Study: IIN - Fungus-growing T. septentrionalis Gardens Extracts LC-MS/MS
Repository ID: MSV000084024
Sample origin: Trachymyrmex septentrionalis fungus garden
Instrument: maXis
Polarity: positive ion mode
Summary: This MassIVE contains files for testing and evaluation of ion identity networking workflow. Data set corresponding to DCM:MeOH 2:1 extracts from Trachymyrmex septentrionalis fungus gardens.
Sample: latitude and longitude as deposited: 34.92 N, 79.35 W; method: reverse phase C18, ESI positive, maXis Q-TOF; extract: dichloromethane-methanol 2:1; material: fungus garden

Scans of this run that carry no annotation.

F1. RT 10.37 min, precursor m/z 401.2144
118.970;133
191.142;147
230.057;110
274.095;97
344.653;97
352.678;1000
353.180;465
353.679;426
354.180;327
359.994;99

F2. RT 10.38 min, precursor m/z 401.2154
115.958;104
117.957;159
117.977;103
130.957;104
133.971;112
248.075;168
344.659;203
352.675;1000
353.177;386
353.677;320

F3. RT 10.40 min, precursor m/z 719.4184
331.262;126
383.140;257
495.264;594
496.270;402
551.329;1000
577.959;123
607.396;810
651.060;157
663.490;135
719.421;860

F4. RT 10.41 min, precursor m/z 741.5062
195.006;62
273.105;73
423.130;64
482.377;59
484.726;76
525.146;79
628.994;60
685.451;167
686.447;85
741.510;1000

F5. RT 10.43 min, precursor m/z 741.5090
197.083;38
226.872;38
362.209;51
467.246;42
595.471;44
685.429;77
686.430;84
738.701;44
739.488;59
741.501;1000

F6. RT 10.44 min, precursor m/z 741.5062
115.033;33
149.131;34
351.015;28
351.241;43
685.435;94
687.459;35
697.445;37
698.435;56
739.510;43
741.509;1000

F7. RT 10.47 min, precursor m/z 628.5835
171.119;121
192.905;110
224.030;105
350.334;112
367.361;149
559.478;151
559.515;175
560.534;261
561.510;108
628.588;1000

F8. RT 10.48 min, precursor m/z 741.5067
164.919;16
255.152;17
314.197;15
391.274;15
392.291;19
397.257;15
686.782;14
738.847;15
739.576;15
741.509;1000

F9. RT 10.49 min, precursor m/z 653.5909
113.058;60
133.970;82
180.179;54
231.093;66
307.185;80
341.348;129
350.344;62
519.322;66
537.124;54
653.589;1000

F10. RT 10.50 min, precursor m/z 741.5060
105.072;27
134.969;22
170.094;26
195.005;49
321.173;29
391.281;33
432.141;22
453.233;30
615.492;22
741.510;1000

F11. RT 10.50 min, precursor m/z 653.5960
95.011;44
189.036;45
335.147;40
367.383;48
425.279;55
445.685;35
462.869;35
501.116;45
651.437;38
653.595;1000

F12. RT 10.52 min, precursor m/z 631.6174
160.971;155
350.321;134
367.371;1000
368.386;195
498.970;142
591.386;137
593.036;177
628.582;320
629.448;270
629.551;133
